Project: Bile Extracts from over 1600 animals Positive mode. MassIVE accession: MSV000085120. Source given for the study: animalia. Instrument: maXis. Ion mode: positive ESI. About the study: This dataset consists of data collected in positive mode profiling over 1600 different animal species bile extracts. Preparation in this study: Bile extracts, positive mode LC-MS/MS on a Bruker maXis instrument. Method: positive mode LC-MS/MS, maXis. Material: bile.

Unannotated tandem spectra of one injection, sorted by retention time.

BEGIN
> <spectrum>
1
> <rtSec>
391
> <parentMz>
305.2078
#m/z (Th), Relative
117.072, 8
119.090, 9
123.122, 11
132.086, 7
133.104, 23
135.122, 9
143.082, 12
145.101, 11
154.104, 8
163.105, 6
169.101, 7
173.131, 8
201.133, 7
305.207, 100
END

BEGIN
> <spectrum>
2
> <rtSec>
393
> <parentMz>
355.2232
#m/z (Th), Relative
105.074, 12
109.100, 17
111.083, 9
119.086, 13
123.120, 11
146.101, 18
163.151, 18
169.099, 10
176.151, 11
184.078, 21
193.160, 9
246.150, 15
264.267, 13
355.222, 100
END

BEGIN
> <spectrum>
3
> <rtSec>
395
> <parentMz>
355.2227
#m/z (Th), Relative
119.089, 20
129.072, 15
131.090, 15
133.105, 20
145.105, 10
146.097, 13
147.115, 10
157.104, 12
159.120, 15
171.087, 11
183.118, 10
184.081, 11
324.215, 10
355.221, 100
END

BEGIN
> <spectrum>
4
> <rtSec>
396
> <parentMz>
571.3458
#m/z (Th), Relative
184.076, 2
355.213, 1
395.311, 100
396.214, 1
396.316, 29
397.314, 4
569.315, 3
571.343, 21
END

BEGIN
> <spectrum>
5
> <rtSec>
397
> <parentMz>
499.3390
#m/z (Th), Relative
126.023, 1
159.123, 1
184.076, 2
199.156, 1
201.167, 1
208.059, 1
215.184, 1
227.136, 1
337.249, 1
338.258, 1
464.276, 1
497.225, 1
497.321, 10
499.337, 100
END

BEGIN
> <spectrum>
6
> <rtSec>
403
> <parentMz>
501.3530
#m/z (Th), Relative
126.025, 1
149.133, 1
159.113, 1
184.076, 1
199.153, 1
201.153, 1
203.082, 1
463.281, 1
464.278, 1
483.342, 1
498.334, 1
499.228, 1
499.337, 20
501.353, 100
END

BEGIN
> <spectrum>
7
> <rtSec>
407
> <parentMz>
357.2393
#m/z (Th), Relative
107.091, 7
109.105, 7
119.087, 9
120.082, 11
132.085, 7
145.097, 8
146.103, 7
162.096, 8
174.093, 7
206.121, 7
318.201, 7
326.242, 12
327.247, 7
357.236, 100
END

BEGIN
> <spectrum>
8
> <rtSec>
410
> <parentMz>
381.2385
#m/z (Th), Relative
105.071, 7
107.088, 7
135.091, 10
143.088, 9
145.105, 7
146.079, 8
146.104, 9
175.116, 7
184.074, 7
200.109, 6
230.209, 6
336.359, 12
379.274, 8
381.241, 100
END

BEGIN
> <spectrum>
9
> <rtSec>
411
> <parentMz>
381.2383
#m/z (Th), Relative
117.075, 10
129.072, 7
131.087, 7
143.087, 10
145.102, 6
157.103, 6
161.134, 6
169.105, 6
181.100, 6
184.075, 10
303.217, 5
336.363, 8
379.262, 7
381.240, 100
END

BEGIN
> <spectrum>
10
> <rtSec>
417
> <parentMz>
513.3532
#m/z (Th), Relative
104.110, 13
105.112, 5
145.105, 5
184.074, 21
208.065, 5
209.129, 6
227.152, 6
319.245, 9
337.248, 12
462.264, 17
463.249, 5
511.287, 6
511.346, 16
513.357, 100
END

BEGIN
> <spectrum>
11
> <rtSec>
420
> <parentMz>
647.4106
#m/z (Th), Relative
135.119, 8
184.073, 85
199.021, 21
331.225, 13
335.256, 23
468.378, 8
469.360, 58
470.335, 7
470.370, 14
471.379, 100
472.379, 31
473.395, 6
645.403, 9
647.410, 12
END

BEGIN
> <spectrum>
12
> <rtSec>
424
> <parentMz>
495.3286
#m/z (Th), Relative
102.062, 5
159.120, 5
162.998, 8
181.005, 5
184.067, 11
185.084, 6
189.070, 6
199.022, 50
199.151, 6
213.168, 6
217.033, 100
218.040, 6
493.365, 5
495.334, 20
END

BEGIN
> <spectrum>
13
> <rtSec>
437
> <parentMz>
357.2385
#m/z (Th), Relative
97.051, 12
119.056, 28
133.069, 45
141.067, 15
143.086, 14
147.090, 21
149.058, 17
149.074, 19
151.078, 16
165.098, 13
183.073, 10
217.162, 9
297.250, 9
357.238, 100
END

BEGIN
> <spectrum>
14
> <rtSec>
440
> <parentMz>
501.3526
#m/z (Th), Relative
126.023, 15
131.086, 4
135.117, 5
136.114, 4
145.106, 4
184.069, 11
339.253, 4
339.274, 4
462.263, 5
483.345, 7
484.345, 5
499.207, 6
499.338, 100
501.350, 82
END

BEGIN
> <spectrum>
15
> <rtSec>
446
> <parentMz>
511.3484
#m/z (Th), Relative
98.988, 24
104.112, 21
125.004, 10
155.011, 12
168.001, 15
184.074, 40
224.029, 12
256.255, 10
257.255, 13
283.263, 9
471.343, 100
472.340, 31
489.360, 8
509.310, 11
END

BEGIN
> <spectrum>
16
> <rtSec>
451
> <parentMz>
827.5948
#m/z (Th), Relative
146.984, 27
184.075, 54
640.499, 26
641.507, 78
642.511, 37
643.525, 100
644.529, 44
764.489, 18
765.499, 43
766.505, 28
767.517, 84
768.523, 39
824.574, 18
827.594, 29
END

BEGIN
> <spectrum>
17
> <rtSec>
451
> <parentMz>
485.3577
#m/z (Th), Relative
125.001, 2
131.084, 2
176.097, 2
178.087, 3
184.074, 7
185.078, 2
229.218, 4
471.402, 2
482.325, 2
482.359, 2
483.254, 2
483.336, 7
483.387, 6
485.358, 100
END

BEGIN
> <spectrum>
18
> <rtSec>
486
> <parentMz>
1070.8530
#m/z (Th), Relative
184.073, 4
437.277, 2
496.356, 100
497.359, 29
498.358, 8
499.349, 1
575.506, 3
576.501, 1
780.562, 1
1070.856, 21
END

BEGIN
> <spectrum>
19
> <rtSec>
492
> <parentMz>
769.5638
#m/z (Th), Relative
146.982, 9
184.074, 100
185.078, 7
413.256, 2
575.499, 2
597.483, 7
598.493, 3
695.481, 1
721.480, 7
722.470, 4
723.486, 1
753.599, 1
758.570, 15
759.572, 8
END

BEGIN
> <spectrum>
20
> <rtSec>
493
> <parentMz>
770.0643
#m/z (Th), Relative
146.983, 7
184.074, 100
185.078, 4
575.492, 3
576.509, 1
597.374, 1
597.427, 1
597.486, 6
598.472, 2
721.481, 6
722.485, 3
758.569, 10
759.570, 6
760.562, 1
END

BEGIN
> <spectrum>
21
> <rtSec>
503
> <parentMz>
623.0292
#m/z (Th), Relative
289.939, 14
290.926, 9
331.951, 16
351.954, 14
393.971, 29
413.982, 17
415.972, 25
455.989, 26
476.000, 29
477.995, 39
540.005, 100
541.016, 17
558.019, 43
623.032, 95
END

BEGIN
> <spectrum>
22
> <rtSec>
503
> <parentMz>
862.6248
#m/z (Th), Relative
146.980, 3
184.072, 31
252.269, 12
264.266, 100
265.270, 21
282.277, 14
283.289, 3
490.489, 4
502.500, 6
503.507, 4
520.505, 38
521.508, 10
780.541, 4
844.616, 5
END

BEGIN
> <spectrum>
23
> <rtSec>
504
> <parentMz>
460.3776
#m/z (Th), Relative
148.072, 4
151.097, 7
176.069, 41
177.082, 15
178.089, 13
180.075, 6
184.077, 3
211.143, 4
220.125, 3
442.365, 79
443.376, 35
444.345, 21
445.344, 11
460.374, 100
END

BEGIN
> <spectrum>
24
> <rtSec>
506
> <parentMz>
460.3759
#m/z (Th), Relative
148.081, 4
176.034, 5
176.075, 47
177.077, 13
178.089, 13
180.072, 9
184.071, 4
442.301, 10
442.365, 100
443.369, 24
444.300, 4
444.354, 12
445.328, 6
460.378, 56
END

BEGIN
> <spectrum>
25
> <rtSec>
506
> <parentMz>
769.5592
#m/z (Th), Relative
146.983, 24
184.075, 100
185.080, 6
563.503, 5
585.488, 10
597.480, 5
627.536, 8
709.473, 15
710.475, 7
721.456, 7
758.573, 8
759.576, 6
766.553, 5
769.561, 10
END

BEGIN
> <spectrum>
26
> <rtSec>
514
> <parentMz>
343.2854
#m/z (Th), Relative
96.063, 3
105.079, 2
125.003, 9
150.132, 2
184.075, 100
185.078, 5
187.073, 3
223.222, 2
256.264, 10
264.269, 56
265.209, 3
265.276, 10
266.279, 2
END

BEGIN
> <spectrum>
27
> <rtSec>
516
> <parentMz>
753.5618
#m/z (Th), Relative
146.984, 13
184.074, 100
185.079, 3
542.434, 3
542.487, 8
543.449, 2
597.485, 6
666.482, 19
667.483, 6
694.509, 3
721.479, 6
722.490, 2
725.555, 17
726.566, 8
END

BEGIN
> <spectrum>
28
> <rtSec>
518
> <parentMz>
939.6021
#m/z (Th), Relative
146.983, 14
184.075, 44
185.076, 12
542.521, 8
623.504, 7
624.518, 8
666.486, 9
725.563, 26
726.561, 14
747.494, 9
806.575, 24
807.576, 9
937.532, 8
939.593, 100
END

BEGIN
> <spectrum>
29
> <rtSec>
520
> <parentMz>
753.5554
#m/z (Th), Relative
146.984, 7
184.074, 100
185.077, 4
542.489, 6
543.494, 3
597.480, 6
666.482, 11
667.494, 5
721.479, 4
722.477, 3
725.550, 12
726.546, 5
726.568, 6
727.571, 3
END

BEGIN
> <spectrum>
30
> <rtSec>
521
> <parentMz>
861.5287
#m/z (Th), Relative
146.986, 24
184.073, 27
542.492, 57
543.498, 19
666.485, 100
667.481, 40
725.557, 95
726.498, 14
726.561, 38
727.567, 13
736.497, 8
794.577, 9
858.180, 13
859.189, 18
END

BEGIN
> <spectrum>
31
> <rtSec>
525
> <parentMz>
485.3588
#m/z (Th), Relative
162.054, 2
193.067, 2
202.090, 2
204.101, 5
219.062, 13
220.070, 2
221.074, 3
425.317, 2
425.349, 3
441.332, 2
482.248, 2
482.278, 3
483.310, 2
485.358, 100
END

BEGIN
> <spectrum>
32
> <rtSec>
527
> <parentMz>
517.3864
#m/z (Th), Relative
124.016, 5
184.070, 4
187.149, 2
208.058, 3
209.071, 2
227.146, 4
251.094, 2
319.250, 2
462.269, 4
489.400, 2
490.410, 2
499.335, 2
515.374, 11
517.387, 100
END

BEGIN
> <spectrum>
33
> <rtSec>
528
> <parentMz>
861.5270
#m/z (Th), Relative
146.982, 20
184.071, 26
542.488, 63
543.501, 26
589.530, 11
611.511, 14
666.479, 100
667.483, 43
668.471, 12
725.560, 83
726.556, 33
735.499, 22
794.564, 29
795.581, 12
END

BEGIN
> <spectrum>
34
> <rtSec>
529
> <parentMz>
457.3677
#m/z (Th), Relative
135.123, 4
178.056, 4
191.072, 61
192.072, 16
194.997, 4
234.138, 4
388.277, 4
398.347, 8
422.311, 3
426.341, 8
455.348, 16
457.369, 100
END

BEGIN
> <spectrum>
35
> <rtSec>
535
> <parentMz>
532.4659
#m/z (Th), Relative
184.073, 14
205.107, 5
205.147, 4
221.089, 6
234.077, 5
247.099, 17
265.100, 12
268.158, 7
500.426, 6
513.317, 4
513.390, 31
514.384, 10
529.411, 8
532.467, 100
END

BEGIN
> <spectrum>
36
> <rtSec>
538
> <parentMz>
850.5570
#m/z (Th), Relative
146.984, 73
164.998, 9
184.075, 39
577.519, 21
578.506, 9
599.499, 33
600.504, 20
723.493, 43
724.444, 8
724.497, 21
725.521, 7
782.564, 100
783.569, 44
784.580, 8
END

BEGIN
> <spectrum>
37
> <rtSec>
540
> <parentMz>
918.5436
#m/z (Th), Relative
146.983, 59
184.075, 98
577.516, 15
578.517, 7
599.497, 49
600.513, 16
601.511, 7
723.489, 47
724.489, 30
782.435, 8
782.572, 100
783.465, 9
783.575, 57
784.585, 17
END

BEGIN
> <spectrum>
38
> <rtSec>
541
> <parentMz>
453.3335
#m/z (Th), Relative
109.063, 5
163.142, 5
186.087, 5
187.036, 100
188.042, 5
413.276, 6
451.388, 6
453.338, 17
END

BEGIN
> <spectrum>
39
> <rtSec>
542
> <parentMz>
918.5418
#m/z (Th), Relative
146.982, 50
164.994, 9
184.074, 59
577.516, 17
599.432, 7
599.503, 42
600.503, 13
723.492, 40
724.496, 19
780.535, 8
782.430, 8
782.568, 100
783.567, 43
784.571, 12
END

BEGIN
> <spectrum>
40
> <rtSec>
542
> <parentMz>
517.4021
#m/z (Th), Relative
151.048, 38
179.082, 34
211.114, 13
387.336, 26
401.349, 28
411.333, 24
412.343, 16
429.346, 100
430.352, 41
431.354, 16
485.376, 31
515.354, 15
515.420, 15
517.399, 77
END

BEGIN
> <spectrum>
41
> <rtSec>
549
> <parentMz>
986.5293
#m/z (Th), Relative
146.984, 18
184.075, 81
546.467, 9
577.528, 7
599.500, 23
600.508, 20
723.491, 24
724.501, 17
780.554, 8
782.456, 16
782.564, 100
783.574, 49
784.547, 9
850.559, 13
END

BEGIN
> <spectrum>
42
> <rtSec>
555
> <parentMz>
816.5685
#m/z (Th), Relative
146.983, 14
184.074, 100
239.094, 21
299.060, 13
355.070, 24
357.069, 10
599.498, 10
723.486, 15
724.500, 7
782.473, 8
782.569, 41
783.577, 23
784.585, 19
785.597, 8
END

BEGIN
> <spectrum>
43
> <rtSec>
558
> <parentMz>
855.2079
#m/z (Th), Relative
146.984, 15
184.074, 6
577.505, 2
578.519, 4
599.495, 3
600.509, 6
601.501, 3
723.501, 2
724.493, 7
725.517, 2
782.556, 3
783.566, 12
784.584, 5
855.206, 100
END

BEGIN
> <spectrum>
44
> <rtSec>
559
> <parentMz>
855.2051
#m/z (Th), Relative
146.983, 10
184.074, 5
578.527, 2
599.496, 3
600.507, 7
601.513, 2
723.476, 2
724.498, 5
725.493, 2
782.574, 3
783.576, 10
784.579, 6
785.572, 2
855.204, 100
END

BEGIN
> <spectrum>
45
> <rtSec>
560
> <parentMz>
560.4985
#m/z (Th), Relative
107.089, 1
109.096, 1
279.108, 1
293.143, 1
515.440, 1
517.356, 1
541.402, 1
541.430, 2
542.418, 1
557.451, 2
557.494, 1
558.252, 1
558.462, 1
560.499, 100
END

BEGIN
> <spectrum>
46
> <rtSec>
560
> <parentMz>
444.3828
#m/z (Th), Relative
136.071, 3
150.093, 5
176.107, 14
177.109, 3
178.088, 39
179.093, 8
192.105, 3
202.124, 5
426.366, 6
427.363, 3
428.368, 2
442.266, 2
442.363, 22
444.379, 100
END

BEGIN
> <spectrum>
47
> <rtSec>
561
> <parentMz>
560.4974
#m/z (Th), Relative
187.061, 1
256.250, 1
261.101, 1
275.120, 3
276.119, 1
293.142, 1
541.316, 1
541.423, 3
542.425, 2
542.485, 1
543.427, 1
557.397, 1
558.484, 1
560.497, 100
END

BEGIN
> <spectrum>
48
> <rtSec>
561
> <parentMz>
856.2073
#m/z (Th), Relative
146.987, 3
184.073, 9
579.528, 2
600.511, 3
666.476, 3
723.504, 3
725.507, 3
783.541, 3
784.500, 2
784.564, 6
785.559, 4
853.610, 3
854.650, 3
856.205, 100
END

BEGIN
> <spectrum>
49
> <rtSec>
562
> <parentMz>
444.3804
#m/z (Th), Relative
109.106, 4
150.093, 11
176.046, 4
176.109, 28
177.119, 4
178.041, 5
178.086, 55
179.092, 9
180.065, 11
202.123, 4
426.369, 9
427.365, 4
442.363, 29
444.381, 100
END

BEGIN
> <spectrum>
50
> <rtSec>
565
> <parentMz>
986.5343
#m/z (Th), Relative
146.963, 4
146.985, 28
577.526, 4
599.498, 13
600.518, 4
723.426, 6
723.497, 28
724.497, 14
782.439, 9
782.570, 100
783.575, 51
784.532, 4
784.590, 13
851.504, 4
END

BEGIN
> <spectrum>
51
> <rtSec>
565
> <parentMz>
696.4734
#m/z (Th), Relative
205.155, 5
254.160, 10
560.271, 12
560.388, 7
560.497, 100
561.298, 5
561.502, 53
562.461, 5
661.468, 11
676.443, 6
693.456, 8
693.513, 6
694.469, 9
694.555, 7
END

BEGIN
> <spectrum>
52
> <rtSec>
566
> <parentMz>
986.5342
#m/z (Th), Relative
146.983, 27
184.076, 8
560.507, 5
577.518, 10
599.506, 15
723.502, 24
724.495, 16
725.512, 5
782.469, 15
782.563, 100
783.570, 52
784.564, 15
808.595, 5
850.554, 6
END

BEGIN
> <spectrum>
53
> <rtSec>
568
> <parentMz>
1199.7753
#m/z (Th), Relative
146.986, 6
184.076, 3
599.462, 4
723.501, 9
724.497, 4
724.551, 3
725.531, 7
726.572, 3
782.574, 28
783.568, 19
784.569, 4
1197.586, 3
1197.775, 10
1199.780, 100
END

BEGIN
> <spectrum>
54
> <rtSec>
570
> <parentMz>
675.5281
#m/z (Th), Relative
107.094, 6
184.067, 8
216.059, 8
226.951, 7
237.114, 9
245.102, 8
293.179, 7
377.265, 6
503.417, 7
560.505, 8
673.371, 8
673.531, 38
673.569, 25
675.522, 100
END

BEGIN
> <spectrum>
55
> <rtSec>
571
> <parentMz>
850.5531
#m/z (Th), Relative
146.984, 95
164.993, 7
467.253, 5
577.512, 29
578.523, 12
599.498, 49
600.509, 23
723.493, 54
724.496, 25
725.497, 4
782.440, 6
782.565, 100
783.569, 48
784.575, 13
END

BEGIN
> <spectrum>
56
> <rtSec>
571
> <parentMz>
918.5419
#m/z (Th), Relative
146.952, 6
146.982, 51
164.996, 6
577.518, 21
578.502, 7
599.504, 35
600.506, 18
723.413, 11
723.494, 45
724.495, 26
725.506, 7
782.569, 100
783.571, 48
784.575, 17
END

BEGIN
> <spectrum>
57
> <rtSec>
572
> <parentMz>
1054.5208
#m/z (Th), Relative
146.983, 18
577.524, 7
599.499, 15
600.468, 7
723.493, 42
724.503, 9
780.564, 8
782.385, 7
782.568, 100
783.465, 6
783.569, 46
784.560, 15
850.543, 9
851.558, 8
END

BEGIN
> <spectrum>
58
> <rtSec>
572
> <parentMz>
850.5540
#m/z (Th), Relative
146.983, 84
164.992, 7
467.251, 6
577.516, 28
578.519, 11
599.498, 59
600.500, 21
723.492, 55
724.497, 25
725.504, 6
780.553, 4
782.568, 100
783.571, 46
784.578, 9
END

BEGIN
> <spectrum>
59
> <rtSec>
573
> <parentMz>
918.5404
#m/z (Th), Relative
146.982, 58
577.518, 16
578.524, 6
599.502, 34
600.506, 14
723.380, 6
723.492, 47
724.492, 20
725.507, 8
782.563, 100
783.466, 7
783.570, 52
784.566, 9
850.549, 5
END

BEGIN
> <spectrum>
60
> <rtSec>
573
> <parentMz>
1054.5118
#m/z (Th), Relative
146.984, 15
599.500, 19
600.499, 7
721.464, 5
723.431, 7
723.489, 21
724.496, 13
782.418, 8
782.562, 100
783.409, 6
783.567, 53
784.576, 18
850.560, 6
851.550, 7
END

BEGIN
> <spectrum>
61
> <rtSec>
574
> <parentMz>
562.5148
#m/z (Th), Relative
193.198, 4
264.272, 4
289.208, 4
293.142, 5
379.204, 5
507.286, 5
523.376, 8
559.417, 18
559.470, 14
560.037, 5
560.255, 29
560.391, 4
560.500, 69
562.512, 100
END

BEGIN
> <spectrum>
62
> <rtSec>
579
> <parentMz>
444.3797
#m/z (Th), Relative
178.087, 31
179.092, 5
180.097, 1
444.379, 100
END

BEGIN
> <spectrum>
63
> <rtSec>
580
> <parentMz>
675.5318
#m/z (Th), Relative
179.095, 5
200.929, 6
200.958, 13
306.249, 5
348.181, 5
359.239, 5
379.234, 9
657.492, 6
672.518, 7
672.624, 42
673.443, 8
673.544, 49
673.616, 17
675.536, 100
END

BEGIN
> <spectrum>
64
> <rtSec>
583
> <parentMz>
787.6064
#m/z (Th), Relative
146.985, 53
147.987, 4
184.074, 100
185.078, 10
578.518, 13
579.518, 6
600.499, 18
601.512, 9
724.499, 13
725.506, 12
783.577, 12
784.575, 10
785.584, 5
787.614, 4
END

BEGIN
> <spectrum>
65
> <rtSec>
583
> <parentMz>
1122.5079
#m/z (Th), Relative
146.987, 6
184.074, 11
723.490, 9
724.490, 5
725.512, 4
780.560, 5
782.373, 4
782.430, 6
782.569, 100
783.438, 5
783.569, 42
784.574, 11
850.563, 12
851.545, 5
END

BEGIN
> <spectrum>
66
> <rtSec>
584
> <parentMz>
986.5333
#m/z (Th), Relative
146.984, 24
577.518, 9
599.494, 17
600.496, 7
723.379, 4
723.498, 28
724.481, 13
780.568, 4
781.561, 4
782.564, 100
783.567, 46
784.574, 9
850.547, 4
851.570, 4
END

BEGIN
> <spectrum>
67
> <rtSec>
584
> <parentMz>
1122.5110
#m/z (Th), Relative
184.071, 9
226.949, 4
599.512, 5
723.457, 10
723.496, 14
724.491, 4
780.564, 5
782.316, 7
782.564, 100
783.570, 36
784.561, 10
809.607, 4
850.562, 17
851.554, 10
END

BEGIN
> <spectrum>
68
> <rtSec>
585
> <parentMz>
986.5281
#m/z (Th), Relative
146.985, 23
577.519, 6
599.502, 16
600.504, 8
723.488, 29
724.505, 15
725.504, 4
780.558, 4
782.404, 5
782.568, 100
783.570, 43
784.524, 8
784.578, 7
850.551, 4
END

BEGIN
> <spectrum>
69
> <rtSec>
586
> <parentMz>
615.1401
#m/z (Th), Relative
169.056, 6
239.093, 7
285.006, 6
287.009, 5
299.060, 6
301.060, 8
355.070, 5
356.063, 6
357.062, 6
358.064, 8
613.330, 14
613.509, 5
613.547, 6
615.139, 100
END

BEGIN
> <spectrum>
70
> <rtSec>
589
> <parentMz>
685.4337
#m/z (Th), Relative
685.434, 100
END

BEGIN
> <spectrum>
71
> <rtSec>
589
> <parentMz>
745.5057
#m/z (Th), Relative
146.979, 6
174.959, 6
184.076, 100
200.953, 14
226.950, 12
270.968, 8
336.917, 6
539.394, 7
604.548, 6
685.432, 25
686.394, 13
726.576, 6
743.600, 23
745.496, 7
END

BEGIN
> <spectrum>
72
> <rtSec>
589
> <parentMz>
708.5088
#m/z (Th), Relative
184.075, 49
185.078, 14
439.191, 22
495.197, 10
495.265, 100
496.270, 24
551.321, 73
552.284, 10
552.334, 35
607.389, 49
608.383, 31
663.452, 43
664.450, 20
706.535, 8
END

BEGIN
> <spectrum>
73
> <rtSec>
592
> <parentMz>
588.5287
#m/z (Th), Relative
151.038, 3
326.184, 3
518.327, 4
519.296, 4
570.420, 3
586.486, 3
586.571, 3
588.531, 100
END

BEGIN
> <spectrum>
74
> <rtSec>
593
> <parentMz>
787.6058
#m/z (Th), Relative
124.086, 6
146.983, 28
147.984, 4
184.074, 100
185.076, 6
578.519, 8
579.524, 6
600.504, 10
601.510, 6
724.493, 5
725.501, 6
783.571, 7
784.570, 8
785.575, 4
END

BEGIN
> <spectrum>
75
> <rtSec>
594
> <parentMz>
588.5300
#m/z (Th), Relative
321.170, 2
518.313, 1
547.421, 1
570.554, 1
585.494, 2
586.419, 2
586.453, 2
586.526, 1
586.566, 1
588.530, 100
END

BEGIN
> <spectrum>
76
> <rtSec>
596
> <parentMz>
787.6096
#m/z (Th), Relative
146.983, 33
147.985, 3
184.073, 100
185.078, 7
578.524, 9
579.519, 4
600.498, 10
601.504, 9
724.499, 7
725.498, 8
726.493, 3
783.571, 8
784.571, 7
785.565, 3
END

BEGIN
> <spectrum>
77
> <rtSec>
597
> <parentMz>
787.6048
#m/z (Th), Relative
146.983, 32
148.991, 3
184.074, 100
185.075, 4
578.516, 8
579.527, 6
600.502, 18
601.497, 8
724.494, 10
725.499, 7
783.567, 11
784.575, 7
785.601, 3
787.614, 4
END

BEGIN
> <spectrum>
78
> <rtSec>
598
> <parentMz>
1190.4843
#m/z (Th), Relative
146.985, 12
599.440, 6
599.514, 5
723.477, 14
724.467, 7
725.515, 6
780.525, 6
782.464, 14
782.570, 100
783.572, 54
784.578, 16
850.560, 21
851.489, 5
851.539, 6
END

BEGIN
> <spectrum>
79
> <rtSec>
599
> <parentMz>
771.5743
#m/z (Th), Relative
146.984, 15
184.075, 100
185.073, 6
226.956, 5
430.918, 7
585.484, 5
599.500, 9
710.486, 5
723.488, 5
760.575, 11
760.598, 12
768.554, 6
769.534, 8
769.565, 7
END

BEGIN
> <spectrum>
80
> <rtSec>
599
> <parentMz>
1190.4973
#m/z (Th), Relative
146.981, 6
226.949, 6
599.488, 7
723.414, 8
723.501, 16
725.532, 8
782.573, 100
783.473, 7
783.578, 48
784.562, 11
794.556, 6
850.498, 6
850.552, 9
918.542, 6
END

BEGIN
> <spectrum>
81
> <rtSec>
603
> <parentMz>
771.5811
#m/z (Th), Relative
123.125, 3
125.006, 3
146.983, 16
184.075, 100
185.077, 9
196.075, 4
216.923, 3
226.954, 11
577.535, 5
599.503, 12
723.501, 4
760.579, 4
768.591, 3
769.577, 5
END

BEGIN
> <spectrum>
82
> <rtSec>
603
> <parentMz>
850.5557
#m/z (Th), Relative
146.984, 91
467.254, 6
577.518, 22
578.514, 9
599.498, 54
600.505, 20
601.514, 5
723.495, 60
724.495, 24
725.495, 6
782.568, 100
783.570, 50
784.573, 11
848.659, 7
END

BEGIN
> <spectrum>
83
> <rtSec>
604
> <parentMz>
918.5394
#m/z (Th), Relative
146.983, 64
147.987, 4
164.993, 5
577.515, 16
599.501, 33
600.505, 18
723.495, 45
724.495, 17
725.494, 6
782.567, 100
783.462, 6
783.574, 34
784.581, 10
848.669, 4
END

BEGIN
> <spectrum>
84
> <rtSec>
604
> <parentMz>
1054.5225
#m/z (Th), Relative
146.983, 10
226.955, 6
577.525, 5
599.465, 5
599.501, 11
723.428, 6
723.486, 23
724.447, 6
724.490, 11
782.435, 7
782.569, 100
783.574, 50
784.577, 15
850.543, 10
END

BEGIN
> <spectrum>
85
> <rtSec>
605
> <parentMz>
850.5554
#m/z (Th), Relative
146.984, 95
164.993, 6
577.519, 28
578.522, 10
599.497, 55
600.504, 22
601.492, 4
723.493, 57
724.496, 20
725.501, 7
782.570, 100
783.570, 46
784.574, 16
848.665, 7
END

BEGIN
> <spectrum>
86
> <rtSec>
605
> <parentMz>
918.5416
#m/z (Th), Relative
146.983, 46
577.517, 13
578.513, 7
599.425, 6
599.505, 29
600.503, 16
723.491, 35
724.500, 17
780.539, 4
782.568, 100
783.458, 6
783.573, 40
784.573, 10
848.664, 4
END

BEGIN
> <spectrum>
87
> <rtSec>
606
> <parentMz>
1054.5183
#m/z (Th), Relative
146.984, 11
226.957, 5
578.518, 4
599.505, 9
600.508, 7
723.503, 19
724.499, 15
782.464, 14
782.566, 100
783.572, 41
784.536, 8
784.589, 9
785.592, 5
850.558, 10
END

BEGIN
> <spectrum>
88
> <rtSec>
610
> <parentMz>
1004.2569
#m/z (Th), Relative
226.953, 12
577.517, 9
599.491, 10
723.417, 8
723.503, 17
724.501, 10
782.495, 12
782.565, 41
783.562, 22
784.565, 11
799.484, 8
808.577, 7
809.590, 13
1004.246, 100
END

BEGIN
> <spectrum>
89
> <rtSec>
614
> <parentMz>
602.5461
#m/z (Th), Relative
135.005, 6
200.944, 5
209.106, 8
214.001, 5
490.182, 5
600.614, 5
602.544, 100
END

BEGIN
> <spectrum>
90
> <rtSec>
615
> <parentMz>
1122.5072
#m/z (Th), Relative
146.987, 6
184.070, 8
723.459, 6
723.501, 15
724.503, 7
725.531, 5
782.357, 5
782.410, 5
782.571, 100
783.571, 43
784.503, 4
784.578, 11
785.575, 5
850.542, 16
END

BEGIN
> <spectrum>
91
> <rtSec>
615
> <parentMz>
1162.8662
#m/z (Th), Relative
146.984, 23
184.075, 18
226.949, 15
577.518, 9
599.487, 14
600.511, 8
723.504, 30
724.493, 12
725.538, 9
782.420, 12
782.564, 100
783.574, 44
784.505, 8
784.588, 11
END
